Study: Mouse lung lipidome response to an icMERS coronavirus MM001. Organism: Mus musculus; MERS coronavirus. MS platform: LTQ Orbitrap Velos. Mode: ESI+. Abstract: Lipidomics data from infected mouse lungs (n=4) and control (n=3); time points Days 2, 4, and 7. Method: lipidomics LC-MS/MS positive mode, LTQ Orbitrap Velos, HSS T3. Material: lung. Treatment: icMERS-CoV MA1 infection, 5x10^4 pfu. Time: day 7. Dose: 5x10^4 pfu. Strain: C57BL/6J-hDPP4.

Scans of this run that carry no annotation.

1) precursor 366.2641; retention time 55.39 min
151.0927 [49]
177.2259 [41]
180.9413 [65]
204.2065 [123]
205.2221 [54]
222.1792 [32]
239.0504 [34]
249.2211 [32]
251.2050 [38]
260.1472 [37]
266.2824 [37]
278.3258 [32]
279.0976 [41]
297.7084 [50]
304.2436 [63]
305.3465 [53]
306.3271 [223]
307.3497 [51]
308.3445 [107]
309.2328 [95]
321.3367 [48]
324.2502 [111]
330.3042 [76]
331.3391 [184]
348.3422 [801]
349.4030 [999]
350.3988 [50]
357.3862 [58]

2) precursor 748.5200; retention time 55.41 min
184.0624 [44]
364.3249 [999]
385.3380 [360]
388.4026 [22]
607.6414 [45]
704.6888 [25]
705.6304 [192]
727.5807 [22]
730.6616 [233]
731.6951 [25]

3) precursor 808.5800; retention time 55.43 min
184.0469 [999]
185.1222 [21]
269.3197 [23]
478.5069 [97]
552.3315 [159]
625.6387 [37]
667.5370 [29]
685.5918 [36]
721.6757 [39]
748.7880 [58]
749.7302 [239]
750.7332 [167]
756.6746 [155]
757.7294 [64]
772.6752 [90]
790.7933 [108]
791.7812 [28]

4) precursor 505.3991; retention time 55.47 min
159.0917 [108]
174.2210 [98]
205.1920 [81]
221.9267 [80]
239.2237 [70]
251.1323 [112]
281.1994 [193]
282.1078 [265]
283.1265 [553]
297.2813 [109]
339.3755 [103]
344.0729 [77]
373.4440 [77]
417.2322 [407]
418.1085 [85]
427.2754 [76]
429.4348 [107]
439.7151 [182]
445.4902 [102]
447.7859 [76]
460.3048 [128]
462.9610 [71]
466.9653 [191]
469.8489 [104]
487.4850 [999]
488.4316 [92]
489.1240 [72]
497.1243 [110]

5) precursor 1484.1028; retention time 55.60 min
573.5322 [46]
718.0973 [67]
734.6398 [999]
735.3438 [46]
748.7292 [82]
756.7330 [268]
757.7372 [103]
758.7039 [67]
759.7842 [45]
760.8788 [32]
780.7748 [54]
782.8877 [62]
812.7533 [35]
832.7961 [33]
919.9698 [39]
1068.2913 [34]
1117.8914 [47]
1140.3077 [32]
1200.4696 [33]
1210.6716 [30]
1226.1320 [40]
1228.0616 [34]
1387.9023 [40]
1389.4911 [39]
1424.3113 [62]
1435.1525 [39]
1440.2162 [76]
1465.4220 [67]

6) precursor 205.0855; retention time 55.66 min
103.0890 [403]
106.0324 [412]
117.9023 [399]
126.9169 [397]
163.9682 [999]
195.0686 [469]
205.0865 [558]

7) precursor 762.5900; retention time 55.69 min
184.0821 [999]
185.0541 [294]
186.0851 [93]
378.3693 [30]
719.6730 [27]
744.7595 [23]

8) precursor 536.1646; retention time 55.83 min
147.0655 [39]
149.0448 [642]
167.0552 [134]
221.0839 [124]
223.0633 [115]
225.0425 [46]
239.0945 [58]
281.0510 [749]
299.0616 [999]
326.9655 [66]
341.0179 [108]
344.9761 [261]
355.0696 [33]
359.0281 [160]
415.0366 [439]

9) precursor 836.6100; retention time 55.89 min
253.9413 [55]
281.1279 [218]
282.1702 [129]
285.0672 [46]
355.1624 [184]
356.1308 [311]
357.2543 [999]
358.1538 [549]
359.0848 [273]
417.0326 [73]
429.2785 [217]
430.0982 [95]
432.1997 [156]
433.3606 [103]
505.0121 [50]
648.1119 [73]

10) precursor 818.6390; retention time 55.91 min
184.0446 [658]
309.3163 [34]
478.4391 [70]
479.5038 [34]
504.5936 [35]
562.5561 [70]
605.7181 [31]
632.6464 [59]
633.7228 [518]
673.2289 [45]
677.6460 [999]
678.4333 [56]
695.7397 [75]
720.6431 [84]
733.8098 [31]
756.6501 [59]
757.7020 [60]
758.7867 [204]
759.6315 [870]
760.5642 [143]
772.7374 [40]
775.5436 [280]
782.8691 [105]
783.9427 [31]
789.0361 [29]
800.8186 [388]
801.7506 [214]
810.1089 [31]

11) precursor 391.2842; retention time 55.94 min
113.1137 [366]
149.0547 [904]
167.0520 [165]
261.3164 [177]
279.2436 [999]

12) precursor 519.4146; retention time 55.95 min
165.1382 [34]
221.2755 [25]
253.2240 [26]
281.0811 [61]
337.3218 [29]
364.3833 [28]
387.3238 [46]
395.3178 [43]
407.3778 [28]
413.3250 [25]
422.5049 [30]
425.4641 [29]
431.3350 [30]
445.5041 [50]
459.4917 [121]
461.4269 [124]
463.6891 [30]
473.4462 [27]
475.5651 [68]
477.5654 [45]
483.5214 [90]
484.4629 [89]
491.7070 [36]
501.5051 [999]
502.4030 [191]
503.2439 [166]
510.3813 [35]
511.0349 [66]

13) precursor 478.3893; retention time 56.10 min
121.1412 [38]
123.1658 [38]
209.0644 [32]
251.2246 [39]
282.7586 [50]
291.1586 [32]
362.2064 [48]
381.7474 [60]
390.6850 [43]
394.2935 [64]
402.3617 [46]
415.3123 [49]
417.2855 [33]
418.4325 [99]
419.4232 [624]
420.3614 [220]
421.3896 [69]
433.4315 [999]
434.2991 [46]
436.4161 [42]
437.4236 [33]
443.5179 [136]
448.9137 [34]
459.7105 [89]
460.5152 [888]
461.4223 [979]
462.4771 [39]
464.4820 [38]

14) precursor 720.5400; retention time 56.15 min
184.0865 [72]
551.6160 [35]
577.6904 [94]
578.6709 [144]
579.6663 [999]
605.6685 [44]
702.7366 [47]
703.6786 [36]

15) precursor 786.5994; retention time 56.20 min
184.0792 [999]
184.7758 [109]
522.5011 [24]
726.7131 [45]
727.7008 [30]
743.6863 [24]
768.7723 [33]

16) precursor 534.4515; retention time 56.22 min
190.9856 [25]
195.2482 [33]
255.2532 [45]
311.2606 [34]
329.3742 [48]
347.3233 [25]
367.3530 [28]
403.3452 [34]
421.3559 [28]
435.4989 [30]
447.5270 [89]
458.4486 [43]
468.4297 [41]
474.4987 [56]
475.5426 [79]
476.4755 [124]
477.5376 [41]
479.5803 [28]
488.5769 [29]
489.5405 [120]
490.5157 [49]
493.3593 [49]
498.7171 [41]
507.4673 [33]
516.4880 [591]
517.5160 [999]
518.7888 [42]
525.6355 [37]

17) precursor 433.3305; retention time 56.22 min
98.9842 [999]
149.0233 [236]
208.9530 [112]
210.9496 [191]
415.0806 [28]

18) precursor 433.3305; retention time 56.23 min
85.1048 [322]
127.0904 [538]
141.1062 [547]
149.0862 [175]
154.2039 [39]
209.0063 [47]
211.1817 [37]
233.0997 [25]
273.9074 [54]
275.1778 [814]
289.1872 [999]
293.2810 [180]
307.2425 [214]
319.0909 [57]
321.0703 [520]
322.0291 [26]
322.9878 [397]
323.9868 [38]
373.1189 [49]
387.4195 [23]
388.3817 [35]
392.4321 [29]
415.4226 [457]
416.4364 [213]
424.9443 [22]

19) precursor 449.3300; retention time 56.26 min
84.0632 [40]
133.1442 [32]
143.1353 [195]
149.0511 [28]
149.9324 [33]
151.1101 [35]
197.2377 [54]
289.2493 [367]
290.1850 [999]
291.2753 [889]
295.1907 [35]
299.1957 [43]
308.3246 [306]
309.2081 [616]
317.1485 [106]
320.2461 [58]
339.2223 [44]
355.3251 [40]
364.1688 [39]
367.3088 [68]
389.2113 [42]
389.9330 [29]
391.4412 [75]
404.4034 [30]
418.4568 [43]
432.3557 [289]
433.2879 [74]
440.8545 [39]

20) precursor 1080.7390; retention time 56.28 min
297.2904 [165]
309.2731 [162]
478.2964 [80]
504.4334 [63]
576.6927 [200]
594.7180 [66]
615.9272 [47]
756.7722 [113]
760.7841 [43]
796.7360 [118]
798.8087 [55]
804.8831 [43]
824.7115 [155]
826.6826 [48]
856.1259 [43]
867.1948 [70]
895.9935 [79]
900.8583 [104]
918.8539 [92]
930.2328 [46]
995.7563 [44]
1004.9275 [101]
1020.6653 [102]
1044.7605 [52]
1045.6676 [50]
1051.3557 [91]
1062.9011 [999]
1063.9745 [213]

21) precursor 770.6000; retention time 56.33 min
184.0717 [251]
627.6965 [89]
628.6930 [120]
629.6699 [999]
711.6686 [22]
752.6780 [20]

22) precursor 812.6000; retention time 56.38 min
184.0942 [999]
185.1032 [305]
186.1329 [113]
208.0360 [59]
528.4304 [47]
605.6791 [56]
627.6796 [264]
671.7764 [33]
689.6957 [41]
714.7665 [26]
725.6296 [62]
753.6666 [26]
769.6893 [24]
794.8204 [55]

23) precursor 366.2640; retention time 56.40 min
193.2179 [57]
204.1157 [230]
215.1612 [40]
224.1706 [76]
239.1715 [52]
240.2540 [82]
243.2584 [48]
247.2718 [50]
248.3015 [53]
251.2967 [57]
270.2901 [42]
279.0284 [181]
284.3573 [69]
288.2213 [46]
292.3599 [43]
306.2997 [199]
307.3592 [132]
308.3122 [142]
309.3222 [99]
320.3611 [64]
321.2060 [44]
324.2322 [77]
330.3334 [85]
331.3982 [310]
334.2480 [52]
348.2950 [747]
349.3303 [999]
350.1205 [61]

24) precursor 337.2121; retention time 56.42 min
125.9272 [26]
151.1590 [59]
175.1648 [20]
180.1653 [21]
183.0499 [95]
194.0783 [24]
205.2474 [23]
209.1907 [20]
209.9686 [20]
217.1848 [42]
225.2199 [33]
233.2426 [35]
236.8629 [38]
263.3246 [55]
277.2134 [684]
278.1360 [28]
279.3163 [140]
281.2727 [90]
291.2842 [66]
293.2364 [94]
295.3451 [155]
301.3319 [108]
302.3404 [24]
309.2950 [45]
319.2894 [999]

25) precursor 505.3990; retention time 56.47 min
107.1451 [52]
215.2537 [55]
241.3043 [67]
253.2325 [98]
261.2345 [57]
283.2293 [110]
284.3479 [40]
295.2838 [55]
307.1605 [49]
316.9317 [42]
318.2390 [49]
341.3561 [51]
343.2056 [57]
351.1596 [133]
365.6528 [46]
389.8859 [44]
418.3991 [46]
445.6707 [56]
447.4848 [58]
455.6707 [39]
456.5170 [49]
463.5334 [85]
469.7375 [186]
477.3875 [67]
487.4740 [999]
488.4745 [222]
489.1153 [115]
496.8600 [311]

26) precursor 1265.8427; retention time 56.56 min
560.1797 [58]
578.4730 [34]
614.9149 [33]
615.8077 [83]
616.7837 [192]
618.1798 [99]
618.8334 [46]
632.8600 [256]
633.7907 [271]
634.8212 [138]
635.5367 [32]
783.7902 [52]
794.6936 [122]
795.8007 [165]
796.8922 [355]
857.7333 [33]
907.7462 [38]
956.9409 [207]
958.0237 [643]
958.9581 [999]
1001.6951 [80]
1081.2245 [38]
1178.5553 [34]
1192.4337 [41]
1206.0026 [37]
1208.2203 [42]
1220.2681 [41]
1248.1169 [65]

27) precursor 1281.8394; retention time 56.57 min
631.4359 [288]
714.2464 [252]
725.2794 [346]
757.8805 [358]
791.6093 [294]
810.3319 [223]
811.8340 [290]
816.2172 [375]
827.6890 [277]
908.8593 [579]
960.0449 [287]
1006.2357 [271]
1078.0629 [293]
1078.9751 [671]
1080.0875 [375]
1086.4073 [367]
1119.7322 [289]
1170.1658 [436]
1178.1631 [227]
1179.3704 [223]
1188.3019 [344]
1194.0840 [472]
1212.2783 [265]
1222.7469 [257]
1237.7941 [442]
1245.3229 [239]
1263.9988 [999]
1264.6160 [402]

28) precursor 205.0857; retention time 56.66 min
97.8795 [474]
163.9692 [999]

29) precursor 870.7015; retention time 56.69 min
307.3217 [646]
309.3786 [999]
310.2057 [28]
685.7664 [23]
810.8854 [26]
812.8228 [39]
852.7429 [64]
853.7527 [36]

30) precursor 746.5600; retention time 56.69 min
184.0731 [999]
185.0767 [102]
603.5334 [38]
604.5371 [61]
605.5405 [519]
703.4654 [34]

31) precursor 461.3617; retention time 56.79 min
83.0747 [58]
85.1046 [276]
99.1010 [315]
141.0868 [659]
149.0317 [105]
155.1381 [528]
167.1226 [38]
287.2583 [36]
289.1291 [999]
302.1087 [44]
303.2137 [727]
307.2083 [363]
313.3517 [23]
321.2299 [279]
401.3521 [24]
403.2512 [28]
405.2725 [34]
425.4986 [29]
442.8470 [32]
443.4677 [289]
444.4127 [67]
453.1396 [32]

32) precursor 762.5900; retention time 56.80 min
184.0850 [999]
185.1107 [262]
186.0989 [104]
378.3596 [23]
719.5865 [21]
744.8043 [42]

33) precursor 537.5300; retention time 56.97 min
282.3355 [620]
299.3625 [999]
504.1813 [113]
519.6185 [381]
520.2665 [373]

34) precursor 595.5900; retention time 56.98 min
221.1670 [28]
281.1152 [46]
355.1536 [774]
519.2418 [21]
535.5739 [22]
537.6354 [999]
538.2455 [27]
549.7894 [21]
559.6042 [22]
577.5126 [213]
578.5325 [74]

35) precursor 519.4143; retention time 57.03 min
123.0625 [37]
183.1322 [31]
253.0973 [31]
267.2413 [39]
281.3287 [894]
295.2186 [43]
297.2867 [34]
311.2325 [57]
361.3365 [57]
379.3930 [99]
387.3344 [48]
401.2112 [55]
407.4698 [106]
425.4162 [56]
431.4473 [39]
437.3666 [39]
443.5332 [47]
459.4022 [151]
460.3789 [71]
461.5340 [173]
473.5215 [43]
475.4380 [43]
487.7133 [32]
491.6010 [32]
501.5391 [999]
502.4700 [232]
503.1671 [67]
510.9350 [45]

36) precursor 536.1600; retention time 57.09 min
147.0657 [31]
149.0447 [487]
167.0553 [110]
221.0839 [115]
223.0632 [103]
225.0422 [27]
239.0947 [52]
264.2686 [25]
265.2719 [21]
281.0509 [739]
299.0615 [999]
326.9656 [38]
341.0175 [112]
344.9760 [154]
359.0279 [159]
415.0364 [612]
503.1056 [72]

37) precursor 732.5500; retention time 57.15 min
184.0887 [999]
184.9249 [49]
491.3908 [98]
492.4514 [29]
591.6946 [455]
633.6705 [76]
634.6671 [123]
672.7323 [29]
673.8191 [30]
674.8110 [58]
696.8811 [24]
713.8822 [51]
714.8110 [155]
715.6747 [73]

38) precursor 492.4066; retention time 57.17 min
446.8046 [61]
447.4333 [999]
474.4407 [92]
475.4133 [107]

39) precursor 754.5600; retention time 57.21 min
93.0700 [36]
95.0856 [53]
105.0699 [22]
107.0855 [25]
109.1012 [22]
119.0855 [24]
121.1011 [46]
133.1012 [20]
135.1169 [26]
146.9818 [24]
266.2838 [59]
267.2874 [50]
364.2611 [142]
365.2643 [185]
366.2669 [83]
389.3049 [521]
390.3085 [999]
391.3113 [725]
571.4691 [34]
695.4489 [21]

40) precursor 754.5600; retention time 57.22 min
364.3747 [794]
365.3741 [999]
366.3720 [471]
389.4311 [193]
390.4142 [424]
391.4010 [276]
392.0253 [27]
613.7053 [84]
695.6318 [74]
735.9847 [31]
736.7330 [374]

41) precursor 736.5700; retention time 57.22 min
124.9998 [59]
184.0731 [999]
185.0767 [247]
186.0773 [109]

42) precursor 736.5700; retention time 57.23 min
184.1017 [999]
185.0938 [322]
186.0996 [131]
701.7997 [24]
718.8389 [43]
719.7476 [26]

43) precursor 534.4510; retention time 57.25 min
267.2281 [25]
360.3914 [21]
402.4481 [25]
419.3556 [21]
431.3738 [25]
436.4467 [22]
437.7826 [23]
447.5353 [123]
449.6587 [21]
460.3604 [31]
468.7030 [50]
471.5414 [26]
473.9146 [24]
474.5775 [61]
475.5247 [62]
476.4939 [117]
479.4213 [25]
489.6617 [91]
491.4819 [36]
492.5007 [30]
498.5920 [62]
499.3838 [47]
504.7192 [24]
506.4766 [29]
516.5469 [515]
517.4667 [999]
518.4969 [55]
526.0153 [64]

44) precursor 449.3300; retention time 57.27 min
141.1011 [511]
142.1282 [574]
149.1433 [35]
151.1192 [38]
159.1523 [31]
163.1996 [56]
169.0281 [47]
289.1271 [329]
290.2356 [999]
291.2260 [744]
308.2712 [237]
309.2449 [153]
325.3853 [41]
335.3665 [33]
345.2979 [36]
359.1652 [51]
365.2538 [55]
375.0485 [31]
385.3177 [42]
386.3298 [35]
388.1697 [54]
389.3022 [86]
391.3253 [61]
406.4377 [95]
408.1935 [50]
431.4320 [883]
432.4698 [276]
433.3625 [33]

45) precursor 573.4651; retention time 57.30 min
137.0943 [46]
299.2166 [104]
300.2045 [121]
317.2588 [106]
327.2854 [46]
352.3882 [91]
355.4276 [77]
356.3341 [126]
383.3767 [154]
384.3510 [161]
385.1851 [63]
412.4147 [164]
433.4686 [50]
440.4407 [141]
441.5125 [62]
468.5499 [146]
485.3994 [68]
486.5730 [56]
497.0620 [115]
513.4487 [165]
515.4587 [342]
527.7001 [63]
531.5626 [60]
537.6162 [64]
538.4738 [70]
554.6792 [125]
555.5881 [999]
556.5587 [530]

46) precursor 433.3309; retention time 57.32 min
95.0851 [25]
97.1013 [22]
98.9842 [999]
109.1012 [32]
123.1167 [24]
149.0234 [202]
208.9531 [48]
210.9488 [60]
415.0865 [23]

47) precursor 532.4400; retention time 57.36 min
233.2043 [75]
234.2255 [65]
331.3300 [57]
332.3579 [65]
346.4030 [35]
350.3202 [32]
445.5213 [31]
455.4789 [22]
466.6568 [30]
472.5262 [28]
473.5087 [37]
474.5666 [61]
497.5181 [29]
514.6069 [356]
515.4888 [999]
516.3939 [30]
524.1569 [22]

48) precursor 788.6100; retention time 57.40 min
184.0337 [999]
185.0062 [213]
186.0435 [56]
603.6630 [41]
729.2836 [29]
769.8668 [27]
770.8070 [40]

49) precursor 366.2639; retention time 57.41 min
97.1039 [47]
123.0595 [69]
134.1762 [65]
138.1082 [59]
153.0457 [46]
186.0454 [70]
204.1522 [432]
249.2774 [60]
252.2207 [54]
267.0257 [65]
279.1842 [248]
292.3123 [48]
293.2479 [53]
303.2404 [60]
304.3033 [54]
306.2297 [302]
307.2710 [121]
309.1009 [182]
310.3251 [46]
320.3920 [90]
322.3947 [125]
324.3074 [94]
325.1424 [80]
330.3614 [55]
331.3756 [137]
338.3335 [63]
348.2829 [933]
349.3148 [999]

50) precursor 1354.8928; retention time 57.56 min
561.4397 [250]
573.7252 [310]
601.4487 [245]
658.9678 [392]
679.7172 [342]
810.1240 [320]
822.8093 [244]
860.7604 [277]
912.8964 [256]
958.1968 [408]
992.8167 [246]
1016.3785 [406]
1023.7977 [239]
1041.3208 [302]
1132.2122 [486]
1158.4211 [296]
1164.5215 [238]
1179.4955 [580]
1212.0701 [239]
1223.4385 [354]
1225.2153 [239]
1231.5175 [309]
1246.1732 [999]
1294.1744 [390]
1319.3278 [647]
1336.2550 [627]
1337.1992 [469]
1338.0535 [340]

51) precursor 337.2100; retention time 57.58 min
100.9063 [39]
111.1467 [37]
119.1474 [35]
149.1850 [58]
151.1550 [25]
153.1594 [27]
177.1426 [28]
191.2232 [27]
223.2155 [46]
237.2580 [89]
239.2725 [29]
249.2274 [102]
253.2901 [32]
255.2305 [31]
261.2620 [33]
263.2355 [27]
275.2720 [28]
276.3423 [27]
277.2841 [299]
278.1886 [71]
279.2832 [61]
291.3651 [101]
295.2336 [166]
301.2780 [70]
309.3532 [48]
314.3657 [35]
319.2488 [999]
320.3557 [93]
